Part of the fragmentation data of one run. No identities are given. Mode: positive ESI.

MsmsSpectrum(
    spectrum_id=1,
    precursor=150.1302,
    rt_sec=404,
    peaks={
    120.0788: 28,
    134.0970: 77,
    135.1047: 546,
    136.1067: 50,
    150.1289: 1000
}
)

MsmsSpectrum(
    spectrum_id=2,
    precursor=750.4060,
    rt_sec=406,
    peaks={
    315.0577: 21,
    387.2075: 23,
    471.1412: 26,
    487.1824: 28,
    489.1761: 24,
    631.4235: 33,
    653.3184: 81,
    654.3255: 24,
    655.3126: 28,
    677.3126: 26,
    693.3516: 279,
    694.3540: 98,
    695.3544: 106,
    696.3528: 60,
    709.3804: 1000,
    710.3828: 430,
    711.3821: 498,
    712.3842: 194,
    713.3838: 26
}
)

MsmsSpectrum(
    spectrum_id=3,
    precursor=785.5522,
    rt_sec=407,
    peaks={
    348.1854: 34,
    457.3705: 16,
    532.7368: 25,
    600.7371: 29,
    696.1685: 25,
    782.1494: 43,
    782.8901: 25,
    783.1965: 18,
    783.5529: 104,
    783.8774: 194,
    785.5576: 1000
}
)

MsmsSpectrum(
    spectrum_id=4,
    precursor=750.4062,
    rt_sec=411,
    peaks={
    331.1496: 28,
    388.2187: 25,
    487.1818: 23,
    489.1870: 26,
    521.2202: 21,
    631.4280: 32,
    653.3229: 32,
    654.3255: 31,
    655.3079: 23,
    693.3465: 347,
    694.3513: 104,
    695.3510: 96,
    696.3522: 23,
    709.3813: 1000,
    710.3867: 462,
    711.3791: 415,
    712.3910: 119,
    713.3898: 24
}
)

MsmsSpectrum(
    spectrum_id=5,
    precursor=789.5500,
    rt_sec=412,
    peaks={
    207.0983: 42,
    235.0966: 62,
    251.0895: 65,
    261.0785: 48,
    279.0852: 150,
    297.0948: 57,
    305.1708: 40,
    505.2730: 145,
    506.2896: 43,
    562.3301: 101,
    565.2944: 51,
    566.2894: 40,
    617.3940: 224,
    618.3965: 127,
    674.4659: 58,
    675.4614: 41,
    677.4177: 195,
    678.4220: 101,
    679.4355: 37,
    680.4311: 46,
    729.5247: 177,
    730.5296: 177,
    731.5303: 45,
    785.5512: 55,
    786.0457: 52,
    786.5799: 181,
    787.5934: 92,
    789.5437: 1000
}
)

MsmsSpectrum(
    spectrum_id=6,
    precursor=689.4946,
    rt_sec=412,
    peaks={
    355.1472: 36,
    393.1937: 47,
    403.2578: 34,
    449.2352: 50,
    465.2422: 96,
    466.2376: 81,
    467.2704: 54,
    494.0344: 53,
    522.3518: 52,
    577.3730: 233,
    578.3755: 174,
    579.3881: 273,
    593.0892: 47,
    667.1436: 62,
    667.4564: 71,
    685.5602: 35,
    686.6133: 46,
    687.4630: 40,
    689.4938: 1000
}
)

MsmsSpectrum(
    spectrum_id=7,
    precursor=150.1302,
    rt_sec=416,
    peaks={
    120.0824: 19,
    134.0963: 76,
    135.1055: 531,
    136.1081: 59,
    150.1291: 1000
}
)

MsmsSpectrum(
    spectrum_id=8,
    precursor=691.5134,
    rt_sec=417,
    peaks={
    150.1249: 22,
    240.7590: 31,
    309.1291: 28,
    353.1094: 35,
    403.2395: 33,
    421.2566: 32,
    465.2516: 136,
    466.2431: 30,
    467.2591: 48,
    521.3029: 19,
    533.3713: 27,
    534.3439: 20,
    577.3652: 172,
    578.3771: 123,
    579.3826: 329,
    580.3857: 82,
    635.4373: 30,
    689.4866: 365,
    691.5076: 1000
}
)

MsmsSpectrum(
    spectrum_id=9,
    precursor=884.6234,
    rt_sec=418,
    peaks={
    254.1594: 55,
    272.1610: 52,
    282.1516: 61,
    284.1599: 95,
    300.1582: 107,
    302.1679: 74,
    310.1498: 64,
    328.1595: 61,
    330.1635: 59,
    346.1566: 120,
    374.1602: 103,
    415.1651: 66,
    445.2466: 70,
    449.2202: 51,
    470.2122: 54,
    488.2174: 93,
    544.2758: 50,
    582.3315: 50,
    600.3506: 227,
    601.3455: 93,
    602.3659: 51,
    712.4698: 351,
    713.4772: 135,
    772.4884: 125,
    824.5932: 315,
    825.5951: 169,
    880.6139: 56,
    884.6183: 1000
}
)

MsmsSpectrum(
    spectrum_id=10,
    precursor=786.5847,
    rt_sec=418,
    peaks={
    189.0947: 75,
    207.1010: 135,
    235.0981: 75,
    251.0893: 139,
    261.0809: 171,
    279.0873: 842,
    280.0921: 83,
    297.0938: 303,
    317.1718: 67,
    393.1559: 129,
    498.3208: 84,
    505.2783: 267,
    560.3085: 107,
    561.3246: 65,
    562.3349: 167,
    563.3183: 94,
    565.2904: 85,
    617.4029: 628,
    618.4016: 152,
    672.4399: 99,
    673.4519: 88,
    674.4564: 407,
    677.4227: 266,
    678.4258: 111,
    729.5262: 1000,
    730.5240: 116,
    784.5696: 172,
    786.5798: 719
}
)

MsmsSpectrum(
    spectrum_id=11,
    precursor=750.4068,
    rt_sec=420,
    peaks={
    164.1397: 185,
    427.2675: 171,
    469.3109: 824,
    470.3287: 221,
    693.3477: 541,
    694.3405: 406,
    695.3678: 243,
    696.3845: 135,
    709.3750: 1000,
    710.3862: 338,
    711.3748: 401,
    712.3734: 122
}
)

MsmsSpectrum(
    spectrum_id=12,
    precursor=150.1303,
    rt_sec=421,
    peaks={
    134.0961: 65,
    135.1050: 541,
    136.1076: 56,
    150.1290: 1000
}
)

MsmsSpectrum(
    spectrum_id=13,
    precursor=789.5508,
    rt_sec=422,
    peaks={
    205.0895: 40,
    233.0811: 87,
    235.0975: 39,
    251.0874: 96,
    261.0773: 156,
    279.0879: 545,
    280.0934: 121,
    297.0966: 234,
    298.1020: 38,
    353.1530: 33,
    361.2330: 40,
    393.1550: 55,
    417.3057: 31,
    505.2756: 120,
    506.2872: 34,
    561.3248: 31,
    562.3375: 33,
    565.3068: 33,
    617.4003: 206,
    618.4008: 64,
    674.4628: 62,
    677.4233: 121,
    678.4342: 72,
    729.5270: 299,
    730.5283: 144,
    786.5779: 152,
    787.5939: 74,
    789.5441: 1000
}
)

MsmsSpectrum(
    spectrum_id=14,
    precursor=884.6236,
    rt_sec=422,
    peaks={
    254.1546: 142,
    256.1559: 52,
    267.1443: 66,
    282.1425: 69,
    284.1618: 47,
    300.1430: 109,
    328.1624: 104,
    347.1901: 50,
    374.1581: 371,
    479.2538: 75,
    488.2262: 106,
    489.2187: 59,
    600.3600: 361,
    601.3447: 78,
    630.3970: 78,
    657.4247: 61,
    660.3762: 68,
    712.4727: 388,
    713.4858: 151,
    768.5178: 64,
    772.5073: 94,
    772.6848: 76,
    773.5214: 80,
    824.5983: 321,
    825.5969: 244,
    826.6248: 69,
    827.5872: 120,
    884.6208: 1000
}
)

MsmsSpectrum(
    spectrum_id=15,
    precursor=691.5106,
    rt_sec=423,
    peaks={
    150.1309: 42,
    353.1245: 139,
    421.2499: 32,
    447.2270: 42,
    465.2449: 259,
    466.2404: 68,
    467.2661: 106,
    521.3016: 67,
    535.3585: 54,
    536.3541: 41,
    577.3665: 505,
    578.3662: 188,
    579.3912: 110,
    580.3930: 87,
    633.4272: 44,
    689.4960: 1000,
    691.5070: 453
}
)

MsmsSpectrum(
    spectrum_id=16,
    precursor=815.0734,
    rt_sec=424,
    peaks={
    150.1351: 73,
    336.9169: 28,
    788.1418: 28,
    811.3441: 22,
    812.0912: 19,
    815.0740: 1000
}
)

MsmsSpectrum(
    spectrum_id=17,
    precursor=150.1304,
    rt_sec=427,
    peaks={
    120.0798: 23,
    134.0972: 88,
    135.1054: 569,
    136.1076: 64,
    150.1294: 1000
}
)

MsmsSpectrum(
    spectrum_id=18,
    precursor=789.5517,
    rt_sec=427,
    peaks={
    178.0957: 44,
    187.0727: 55,
    207.1005: 56,
    216.0664: 46,
    233.0856: 141,
    234.0854: 44,
    235.1053: 46,
    251.0909: 77,
    261.0786: 156,
    279.0867: 608,
    280.0870: 97,
    297.0987: 264,
    361.2291: 63,
    391.2827: 40,
    417.2857: 42,
    421.2658: 60,
    505.2664: 132,
    548.3909: 47,
    549.3843: 40,
    565.2946: 52,
    617.3999: 135,
    618.4084: 79,
    677.4232: 79,
    678.4454: 88,
    729.5282: 292,
    730.5295: 66,
    786.5803: 81,
    789.5477: 1000
}
)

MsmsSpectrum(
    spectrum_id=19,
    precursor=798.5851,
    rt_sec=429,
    peaks={
    150.1248: 108,
    151.1290: 52,
    388.1325: 57,
    444.2155: 56,
    462.2136: 116,
    501.2729: 32,
    518.2681: 75,
    556.3347: 78,
    574.3394: 283,
    575.3366: 214,
    631.4357: 36,
    686.4513: 269,
    687.4609: 161,
    780.6613: 51,
    795.5892: 74,
    798.5855: 1000
}
)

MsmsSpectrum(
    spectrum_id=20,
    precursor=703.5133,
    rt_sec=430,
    peaks={
    226.9502: 10,
    286.1498: 14,
    304.1546: 14,
    322.1575: 12,
    349.1318: 12,
    367.1431: 26,
    423.1884: 10,
    434.2817: 15,
    461.2470: 20,
    462.2669: 10,
    479.2601: 114,
    480.2557: 35,
    517.3116: 12,
    535.3225: 9,
    591.3823: 355,
    592.3820: 149,
    593.3889: 18,
    647.4476: 12,
    703.5075: 1000
}
)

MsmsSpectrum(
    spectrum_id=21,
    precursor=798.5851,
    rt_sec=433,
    peaks={
    150.1280: 101,
    352.6593: 53,
    444.1971: 49,
    462.2096: 73,
    463.2060: 61,
    518.2615: 35,
    556.3252: 137,
    574.3353: 363,
    575.3494: 142,
    627.5315: 36,
    658.1346: 56,
    686.4564: 473,
    687.4661: 184,
    792.2474: 68,
    798.5849: 1000
}
)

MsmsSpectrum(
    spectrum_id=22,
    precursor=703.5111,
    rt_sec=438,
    peaks={
    190.1253: 15,
    220.0681: 13,
    245.1248: 33,
    258.1541: 31,
    281.1477: 16,
    286.1458: 95,
    287.1407: 15,
    304.1577: 77,
    322.1688: 113,
    323.1820: 12,
    350.1595: 82,
    367.1313: 18,
    368.1707: 13,
    388.2848: 12,
    416.2802: 23,
    434.2904: 82,
    435.2975: 29,
    461.2765: 15,
    462.2855: 72,
    463.2928: 23,
    479.2663: 128,
    480.2806: 28,
    535.3247: 17,
    546.4212: 21,
    591.3895: 369,
    592.3890: 90,
    593.4088: 31,
    703.5135: 1000
}
)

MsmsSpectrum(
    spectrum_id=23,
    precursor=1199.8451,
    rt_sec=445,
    peaks={
    537.3937: 1000,
    538.3959: 364,
    539.3967: 87,
    685.4351: 428,
    686.4368: 203,
    687.4415: 47
}
)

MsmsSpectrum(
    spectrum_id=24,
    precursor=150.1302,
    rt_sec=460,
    peaks={
    120.0801: 15,
    134.0965: 80,
    135.1054: 575,
    136.1087: 55,
    150.1293: 1000
}
)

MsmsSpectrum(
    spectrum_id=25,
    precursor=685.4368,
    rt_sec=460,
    peaks={
    684.6555: 26,
    685.4374: 1000
}
)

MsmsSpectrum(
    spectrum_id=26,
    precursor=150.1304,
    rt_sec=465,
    peaks={
    120.0814: 20,
    122.0950: 12,
    134.0971: 58,
    135.1051: 550,
    136.1077: 54,
    150.1290: 1000
}
)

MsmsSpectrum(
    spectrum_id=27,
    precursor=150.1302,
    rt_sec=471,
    peaks={
    120.0806: 27,
    134.0977: 81,
    135.1048: 572,
    136.1082: 63,
    150.1287: 1000
}
)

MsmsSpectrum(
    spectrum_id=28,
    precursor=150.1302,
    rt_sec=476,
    peaks={
    120.0796: 19,
    134.0977: 78,
    135.1056: 605,
    136.1082: 55,
    150.1301: 1000
}
)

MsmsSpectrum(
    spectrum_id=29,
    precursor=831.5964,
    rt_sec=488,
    peaks={
    150.1265: 122,
    421.1338: 57,
    551.2822: 69,
    589.3373: 95,
    607.3377: 205,
    608.3477: 66,
    664.4096: 48,
    689.4714: 57,
    719.4702: 258,
    720.4781: 106,
    721.4822: 91,
    827.2170: 68,
    831.5959: 1000
}
)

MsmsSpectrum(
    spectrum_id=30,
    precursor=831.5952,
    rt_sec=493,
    peaks={
    150.1305: 85,
    158.9630: 58,
    213.1069: 45,
    392.2786: 39,
    478.2089: 48,
    495.2154: 38,
    551.2857: 65,
    589.3279: 105,
    590.3285: 49,
    607.3507: 92,
    608.3423: 57,
    646.3760: 45,
    663.4158: 37,
    675.9144: 49,
    719.4720: 293,
    720.4716: 225,
    721.4991: 36,
    775.5286: 41,
    808.2237: 49,
    831.5971: 1000
}
)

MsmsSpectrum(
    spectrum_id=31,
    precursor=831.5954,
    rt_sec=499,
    peaks={
    150.1278: 47,
    189.1513: 36,
    391.2778: 26,
    495.2195: 43,
    533.2412: 52,
    547.3105: 34,
    589.3144: 23,
    607.3480: 94,
    608.3425: 112,
    645.3965: 44,
    661.4574: 40,
    667.8008: 43,
    685.4229: 49,
    719.4724: 226,
    720.4719: 210,
    721.4791: 31,
    775.5363: 40,
    805.5247: 38,
    831.5913: 1000
}
)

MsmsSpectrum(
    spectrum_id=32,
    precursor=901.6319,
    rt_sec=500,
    peaks={
    226.9545: 36,
    362.9316: 35,
    419.2838: 42,
    831.5983: 62,
    832.5956: 43,
    833.5992: 34,
    899.7361: 24,
    901.6296: 1000
}
)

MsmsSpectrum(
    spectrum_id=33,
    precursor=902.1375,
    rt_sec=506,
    peaks={
    226.9635: 36,
    498.9134: 40,
    683.0090: 54,
    832.6422: 44,
    834.5852: 58,
    840.4701: 54,
    902.1411: 1000
}
)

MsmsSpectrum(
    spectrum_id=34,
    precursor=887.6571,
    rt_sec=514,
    peaks={
    352.8989: 40,
    477.2125: 43,
    533.2745: 90,
    551.2805: 79,
    589.3365: 29,
    645.3852: 76,
    663.4022: 214,
    664.4034: 70,
    665.4081: 27,
    701.4520: 26,
    703.2152: 48,
    747.5214: 43,
    748.0383: 24,
    775.5356: 361,
    776.5360: 182,
    777.5428: 28,
    885.6176: 36,
    887.6597: 1000
}
)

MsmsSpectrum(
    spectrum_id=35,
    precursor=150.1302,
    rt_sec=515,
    peaks={
    120.0809: 15,
    134.0972: 77,
    135.1055: 599,
    136.1088: 70,
    150.1296: 1000
}
)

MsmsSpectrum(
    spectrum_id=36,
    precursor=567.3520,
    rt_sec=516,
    peaks={
    158.9650: 282,
    226.9524: 277,
    524.3730: 55,
    565.4216: 1000,
    567.3527: 966
}
)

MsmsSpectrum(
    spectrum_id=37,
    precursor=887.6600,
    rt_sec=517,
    peaks={
    226.9555: 81,
    341.1666: 45,
    362.9321: 44,
    421.1422: 86,
    422.1523: 52,
    439.1426: 28,
    440.1519: 29,
    477.1975: 29,
    533.2673: 39,
    551.2856: 207,
    590.3286: 32,
    645.3944: 43,
    647.4106: 46,
    663.4054: 283,
    664.4131: 94,
    666.4320: 27,
    775.5367: 306,
    776.5339: 195,
    777.5341: 56,
    829.5914: 33,
    885.6611: 33,
    887.6593: 1000
}
)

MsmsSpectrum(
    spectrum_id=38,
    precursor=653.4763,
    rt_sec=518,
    peaks={
    150.1299: 80,
    200.9516: 56,
    336.9362: 54,
    558.8394: 80,
    653.4759: 1000
}
)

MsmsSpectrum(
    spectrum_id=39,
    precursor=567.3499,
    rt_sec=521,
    peaks={
    226.9542: 77,
    284.1901: 80,
    422.7822: 41,
    565.4299: 340,
    567.3492: 1000
}
)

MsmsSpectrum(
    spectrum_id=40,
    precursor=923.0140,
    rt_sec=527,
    peaks={
    229.9245: 84,
    238.9634: 96,
    245.9381: 74,
    250.9092: 102,
    299.9253: 80,
    301.9367: 78,
    319.9280: 327,
    321.9326: 226,
    339.9345: 106,
    431.9490: 128,
    433.9431: 211,
    451.9554: 93,
    453.9497: 128,
    543.9524: 90,
    545.9491: 72,
    563.9694: 153,
    565.9561: 541,
    566.9618: 139,
    580.3489: 66,
    655.9677: 103,
    657.9711: 136,
    675.9731: 170,
    677.9770: 689,
    678.9644: 164,
    789.9897: 1000,
    790.9874: 114,
    807.9997: 72,
    923.0123: 926
}
)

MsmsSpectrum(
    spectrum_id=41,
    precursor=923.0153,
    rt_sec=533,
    peaks={
    248.9153: 51,
    250.9094: 112,
    319.9336: 102,
    321.9286: 268,
    330.9555: 79,
    339.9418: 98,
    341.9308: 64,
    411.9404: 95,
    431.9470: 60,
    433.9376: 57,
    451.9482: 79,
    453.9561: 141,
    454.9246: 95,
    470.9444: 60,
    523.9587: 55,
    543.9590: 115,
    545.9512: 122,
    563.9718: 136,
    565.9568: 378,
    566.9653: 90,
    657.9587: 186,
    675.9786: 56,
    677.9729: 590,
    678.9769: 204,
    769.9948: 90,
    789.9877: 815,
    790.9836: 194,
    923.0125: 1000
}
)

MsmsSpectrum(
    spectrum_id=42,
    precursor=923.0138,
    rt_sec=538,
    peaks={
    229.9338: 48,
    247.9397: 52,
    250.9133: 100,
    256.9649: 55,
    299.9263: 50,
    319.9328: 63,
    321.9306: 276,
    339.9404: 89,
    341.9374: 57,
    431.9446: 51,
    433.9363: 66,
    451.9559: 89,
    453.9423: 103,
    454.9352: 96,
    523.9570: 51,
    543.9517: 99,
    545.9551: 172,
    563.9620: 54,
    565.9599: 308,
    566.9592: 113,
    657.9569: 75,
    675.9747: 83,
    677.9753: 564,
    678.9754: 129,
    789.9876: 784,
    791.0077: 114,
    807.9860: 51,
    923.0103: 1000
}
)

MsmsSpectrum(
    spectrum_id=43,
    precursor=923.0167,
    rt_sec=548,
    peaks={
    229.9279: 44,
    250.9126: 121,
    299.9196: 77,
    319.9362: 98,
    321.9289: 274,
    339.9353: 67,
    341.9371: 94,
    342.9187: 46,
    360.9222: 38,
    433.9418: 139,
    453.9501: 240,
    454.9254: 71,
    474.9384: 50,
    523.9492: 53,
    543.9570: 103,
    545.9597: 104,
    563.9617: 78,
    565.9635: 457,
    566.9472: 95,
    655.9741: 45,
    657.9702: 101,
    675.9766: 47,
    677.9767: 615,
    678.9669: 109,
    769.9861: 42,
    789.9923: 748,
    791.0002: 109,
    923.0121: 1000
}
)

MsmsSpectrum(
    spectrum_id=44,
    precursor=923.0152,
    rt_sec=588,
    peaks={
    229.9334: 54,
    247.9369: 73,
    250.9204: 51,
    259.9317: 49,
    319.9355: 84,
    321.9294: 203,
    341.9294: 54,
    342.9114: 78,
    431.9490: 70,
    433.9374: 232,
    451.9495: 65,
    453.9474: 103,
    454.9345: 122,
    523.9456: 53,
    543.9603: 62,
    545.9523: 141,
    563.9655: 108,
    565.9591: 444,
    566.9572: 86,
    655.9632: 79,
    657.9645: 117,
    675.9731: 88,
    677.9756: 569,
    678.9719: 130,
    789.9901: 655,
    790.9902: 166,
    807.9871: 57,
    923.0132: 1000
}
)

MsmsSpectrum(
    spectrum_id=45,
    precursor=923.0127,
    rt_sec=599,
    peaks={
    247.9366: 71,
    250.9089: 58,
    277.9194: 53,
    299.9284: 55,
    319.9370: 96,
    321.9272: 164,
    339.9392: 79,
    341.9406: 83,
    342.9229: 80,
    362.9364: 55,
    411.9371: 89,
    413.9369: 59,
    431.9483: 65,
    433.9492: 145,
    451.9542: 99,
    453.9478: 263,
    454.9295: 70,
    545.9584: 163,
    563.9625: 132,
    565.9595: 445,
    566.9416: 65,
    657.9738: 101,
    675.9807: 95,
    677.9778: 834,
    678.9752: 162,
    789.9927: 841,
    790.9945: 296,
    923.0132: 1000
}
)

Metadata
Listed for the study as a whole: unidentified soil organisms, unidentified plant colonizing microorganisms
Instrument: micrOTOF-Q II
Preparation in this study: Swabs soaked in ethyl acetate used to sample plant surfaces and soil; extracts analysed by LC-MS on a micrOTOF-Q II.
Material: soil swab
Extract: ethyl acetate
Project: Tomato Plant 3D Swabs with controls
